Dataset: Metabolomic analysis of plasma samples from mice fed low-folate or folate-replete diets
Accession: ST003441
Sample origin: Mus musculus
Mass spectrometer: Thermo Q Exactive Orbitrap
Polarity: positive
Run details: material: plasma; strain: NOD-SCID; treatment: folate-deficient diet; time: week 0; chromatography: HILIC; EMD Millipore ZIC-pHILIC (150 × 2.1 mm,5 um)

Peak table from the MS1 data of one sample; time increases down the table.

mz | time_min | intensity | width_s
110.071 | 2.50 | 1.4e5 | 29
285.144 | 2.50 | 1.4e5 | 13
199.096 | 2.50 | 1.2e5 | 16
219.195 | 2.50 | 1.1e5 | 9
87.622 | 2.50 | 9.2e4 | 16
156.102 | 2.52 | 2.9e5 | 40
122.060 | 2.52 | 2.3e5 | 14
178.086 | 2.52 | 1.4e5 | 14
122.071 | 2.52 | 1.2e5 | 23
298.147 | 2.52 | 1.2e5 | 12
222.053 | 2.52 | 1.2e5 | 7
86.096 | 2.53 | 2.6e5 | 20
602.348 | 2.53 | 1.2e5 | 20
296.160 | 2.53 | 9.0e4 | 6
315.174 | 2.55 | 1.2e5 | 11
158.027 | 2.55 | 1.1e5 | 11
155.107 | 2.57 | 4.6e5 | 174
87.175 | 2.57 | 3.0e5 | 8
864.575 | 2.57 | 1.8e5 | 49
198.185 | 2.57 | 1.5e5 | 9
181.086 | 2.57 | 1.4e5 | 35
90.177 | 2.57 | 1.4e5 | 5
163.075 | 2.57 | 1.0e5 | 18
533.325 | 2.59 | 1.7e5 | 7
476.306 | 2.59 | 1.5e5 | 9
267.134 | 2.59 | 1.5e5 | 12
172.152 | 2.59 | 1.4e5 | 7
139.112 | 2.59 | 1.4e5 | 12
92.045 | 2.59 | 1.4e5 | 8
508.339 | 2.59 | 1.3e5 | 15
81.070 | 2.59 | 1.0e5 | 9
344.227 | 2.61 | 1.0e6 | 8
244.191 | 2.61 | 5.9e5 | 11
327.201 | 2.61 | 3.6e5 | 9
432.279 | 2.61 | 2.8e5 | 13
828.549 | 2.61 | 2.6e5 | 50
156.999 | 2.61 | 2.5e5 | 9
87.063 | 2.61 | 2.2e5 | 12
116.016 | 2.61 | 2.2e5 | 12
137.106 | 2.61 | 1.7e5 | 8
135.096 | 2.61 | 1.6e5 | 13
284.178 | 2.61 | 1.1e5 | 6
402.233 | 2.63 | 1.4e5 | 5
816.639 | 2.63 | 1.2e5 | 11
285.075 | 2.65 | 3.9e5 | 16
284.294 | 2.65 | 1.3e5 | 7
170.081 | 2.65 | 1.0e5 | 9
251.037 | 2.67 | 3.1e5 | 11
168.138 | 2.67 | 2.6e5 | 165
176.071 | 2.67 | 2.4e5 | 28
92.008 | 2.67 | 2.0e5 | 8
124.076 | 2.67 | 1.7e5 | 13
848.612 | 2.67 | 1.4e5 | 13
244.227 | 2.67 | 1.2e5 | 9
447.347 | 2.67 | 1.1e5 | 16
132.102 | 2.69 | 8.7e5 | 15
257.149 | 2.69 | 4.7e5 | 65
168.113 | 2.69 | 2.7e5 | 14
152.071 | 2.69 | 2.6e5 | 35
730.537 | 2.69 | 1.8e5 | 26
144.102 | 2.69 | 1.7e5 | 45
187.097 | 2.69 | 1.5e5 | 42
237.123 | 2.69 | 1.2e5 | 15
90.177 | 2.69 | 1.1e5 | 8
298.148 | 2.69 | 1.1e5 | 19
234.149 | 2.71 | 4.0e5 | 40
366.154 | 2.71 | 3.8e5 | 38
204.186 | 2.71 | 3.2e5 | 7
253.191 | 2.71 | 2.0e5 | 20
126.091 | 2.71 | 1.2e5 | 6
147.984 | 2.71 | 1.2e5 | 20
413.212 | 2.71 | 1.1e5 | 11
151.075 | 2.71 | 1.0e5 | 12
138.066 | 2.71 | 1.0e5 | 14
173.117 | 2.71 | 9.4e4 | 14
76.039 | 2.73 | 9.1e5 | 31
181.072 | 2.73 | 3.0e5 | 12
211.108 | 2.73 | 2.3e5 | 29
802.624 | 2.73 | 9.0e4 | 8
115.075 | 2.73 | 8.8e4 | 6
146.081 | 2.73 | 8.8e4 | 8
91.054 | 2.75 | 5.9e5 | 33
183.113 | 2.75 | 2.3e5 | 26
136.100 | 2.75 | 2.2e5 | 20
164.038 | 2.75 | 1.4e5 | 28
175.090 | 2.75 | 1.1e5 | 7
316.212 | 2.75 | 1.0e5 | 12
87.044 | 2.75 | 1.0e5 | 7
250.988 | 2.75 | 1.0e5 | 9
208.191 | 2.75 | 9.0e4 | 13
246.187 | 2.77 | 2.1e5 | 19
873.771 | 2.77 | 1.5e5 | 11
839.633 | 2.77 | 1.3e5 | 15
877.801 | 2.77 | 1.2e5 | 15
793.555 | 2.77 | 1.1e5 | 9
188.092 | 2.77 | 1.0e5 | 13
121.101 | 2.77 | 9.9e4 | 19
202.257 | 2.79 | 4.4e5 | 13
85.065 | 2.79 | 3.9e5 | 12
131.070 | 2.79 | 2.5e5 | 14
168.077 | 2.79 | 1.8e5 | 11
181.122 | 2.79 | 1.6e5 | 30
249.185 | 2.79 | 1.4e5 | 13
271.166 | 2.79 | 1.2e5 | 9
81.045 | 2.79 | 1.1e5 | 11
202.172 | 2.81 | 9.3e5 | 19
116.071 | 2.81 | 4.8e5 | 18
213.123 | 2.81 | 3.5e5 | 32
127.087 | 2.81 | 1.5e5 | 9
180.102 | 2.81 | 1.4e5 | 15
899.787 | 2.81 | 1.3e5 | 8
818.604 | 2.81 | 1.1e5 | 12
202.190 | 2.83 | 1.0e6 | 13
100.076 | 2.83 | 9.1e5 | 26
102.091 | 2.83 | 8.7e5 | 19
111.055 | 2.83 | 3.4e5 | 22
90.066 | 2.83 | 2.4e5 | 9
202.164 | 2.83 | 2.2e5 | 9
152.082 | 2.83 | 2.0e5 | 19
824.614 | 2.83 | 1.8e5 | 7
298.097 | 2.83 | 1.4e5 | 11
245.095 | 2.83 | 1.4e5 | 16
90.177 | 2.83 | 1.2e5 | 65
87.287 | 2.83 | 1.2e5 | 47
194.027 | 2.85 | 1.2e5 | 15
98.060 | 2.85 | 1.1e5 | 9
96.044 | 2.85 | 1.1e5 | 8
175.087 | 2.87 | 4.7e5 | 32
85.076 | 2.87 | 3.8e5 | 12
842.736 | 2.87 | 1.8e5 | 16
252.144 | 2.87 | 1.5e5 | 8
210.112 | 2.87 | 1.4e5 | 18
92.844 | 2.87 | 1.2e5 | 18
74.068 | 2.87 | 1.1e5 | 6
256.263 | 2.87 | 9.8e4 | 17
101.060 | 2.89 | 1.1e6 | 54
203.178 | 2.89 | 4.7e5 | 14
84.508 | 2.89 | 2.5e5 | 6
283.165 | 2.89 | 1.2e5 | 20
85.065 | 2.91 | 4.5e5 | 11
202.167 | 2.91 | 4.2e5 | 17
202.103 | 2.91 | 4.0e5 | 9
202.253 | 2.91 | 3.3e5 | 8
174.055 | 2.91 | 2.3e5 | 26
87.175 | 2.91 | 2.1e5 | 50
123.117 | 2.91 | 2.1e5 | 14
181.061 | 2.91 | 1.9e5 | 19
146.060 | 2.91 | 1.8e5 | 31
212.081 | 2.91 | 1.7e5 | 26
92.732 | 2.91 | 1.4e5 | 25
133.032 | 2.91 | 1.3e5 | 21
226.107 | 2.91 | 1.3e5 | 18
139.087 | 2.91 | 1.3e5 | 13
244.227 | 2.91 | 1.2e5 | 19
796.524 | 2.91 | 1.2e5 | 54
420.331 | 2.91 | 1.2e5 | 14
212.174 | 2.91 | 1.1e5 | 6
211.169 | 2.91 | 1.1e5 | 8
255.134 | 2.91 | 1.1e5 | 8
99.055 | 2.91 | 9.3e4 | 17
202.191 | 2.93 | 9.8e5 | 9
83.049 | 2.93 | 3.3e5 | 21
160.043 | 2.93 | 3.2e5 | 13
152.038 | 2.93 | 3.1e5 | 9
208.154 | 2.93 | 2.6e5 | 28
848.766 | 2.93 | 1.3e5 | 9
252.106 | 2.93 | 1.3e5 | 18
636.164 | 2.93 | 1.2e5 | 28
371.315 | 2.93 | 1.1e5 | 19
213.066 | 2.93 | 9.6e4 | 6
103.039 | 2.93 | 9.0e4 | 12
217.107 | 2.95 | 7.8e5 | 41
204.187 | 2.95 | 5.1e5 | 7
206.175 | 2.95 | 4.3e5 | 20
123.050 | 2.95 | 2.3e5 | 11
91.971 | 2.95 | 1.6e5 | 29
204.069 | 2.95 | 1.5e5 | 20
785.648 | 2.95 | 1.1e5 | 11
448.217 | 2.97 | 2.1e5 | 8
181.097 | 2.97 | 2.0e5 | 35
225.069 | 2.97 | 1.9e5 | 14
198.112 | 2.97 | 1.7e5 | 49
130.050 | 2.97 | 1.7e5 | 53
829.553 | 2.97 | 1.6e5 | 28
233.092 | 2.97 | 1.5e5 | 14
265.118 | 2.97 | 1.1e5 | 22
616.175 | 2.97 | 1.1e5 | 11
251.102 | 2.99 | 8.9e5 | 22
402.212 | 2.99 | 5.8e5 | 14
155.081 | 2.99 | 5.3e5 | 15
158.081 | 2.99 | 3.6e5 | 26
173.081 | 2.99 | 3.4e5 | 26
314.180 | 2.99 | 3.1e5 | 43
202.107 | 2.99 | 3.1e5 | 5
84.508 | 2.99 | 2.4e5 | 33
843.070 | 2.99 | 2.2e5 | 30
202.195 | 2.99 | 2.0e5 | 17
137.071 | 2.99 | 1.7e5 | 51
856.579 | 2.99 | 1.3e5 | 23
731.604 | 2.99 | 1.1e5 | 7
